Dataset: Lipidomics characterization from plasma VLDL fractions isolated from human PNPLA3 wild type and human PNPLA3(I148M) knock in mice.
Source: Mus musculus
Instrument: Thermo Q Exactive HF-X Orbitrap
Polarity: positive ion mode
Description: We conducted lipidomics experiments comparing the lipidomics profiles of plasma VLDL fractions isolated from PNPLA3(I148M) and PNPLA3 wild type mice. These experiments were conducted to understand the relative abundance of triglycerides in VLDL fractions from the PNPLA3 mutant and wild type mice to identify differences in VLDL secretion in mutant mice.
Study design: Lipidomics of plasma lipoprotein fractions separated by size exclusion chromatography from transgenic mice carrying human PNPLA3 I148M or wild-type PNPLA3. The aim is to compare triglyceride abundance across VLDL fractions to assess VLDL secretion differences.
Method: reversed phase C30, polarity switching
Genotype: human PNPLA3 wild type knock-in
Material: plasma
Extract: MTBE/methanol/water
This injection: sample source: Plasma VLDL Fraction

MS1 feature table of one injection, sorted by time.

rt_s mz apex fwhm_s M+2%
1271 700.6056 2.7e5 11 -
1271 231.1350 2.4e5 25 -
1271 248.1868 2.3e5 40 -
1271 931.8683 4.3e5 4 -
1271 350.2981 3.8e5 40 -
1271 277.1405 3.2e5 35 -
1271 241.1293 3.0e5 8 -
1272 214.1298 3.8e5 49 -
1272 438.2274 3.2e5 7 -
1273 849.7263 4.2e5 8 -
1273 665.5990 4.0e5 16 -
1273 455.3773 3.6e5 42 -
1273 269.1718 2.9e5 9 -
1274 225.4527 4.5e5 6 -
1274 968.8856 3.7e5 15 -
1275 319.1724 4.3e5 261 -
1275 359.1673 4.3e5 302 -
1275 232.1121 4.1e5 165 -
1275 203.1389 3.8e5 19 -
1275 993.7835 3.7e5 5 -
1275 857.7587 3.0e5 4 -
1275 351.3296 3.0e5 10 -
1275 235.1301 2.8e5 20 -
1276 686.6570 4.0e5 6 -
1276 874.3123 3.7e5 3 -
1276 977.8521 3.5e5 4 -
1276 283.2125 2.7e5 9 -
1276 265.2385 2.6e5 19 -
1277 284.2947 2.3e5 20 -
1278 212.1941 4.0e5 13 -
1278 212.1882 3.8e5 11 -
1278 589.6033 3.8e5 3 -
1278 269.1605 2.5e5 17 -
1278 338.2174 2.4e5 13 -
1278 262.0502 1.6e5 8 -
1279 301.1621 2.2e5 17 -
1280 669.6282 2.0e5 9 -
1281 409.3119 3.0e5 24 -
1281 648.6291 1.9e5 5 -
1282 308.2432 2.1e5 15 -
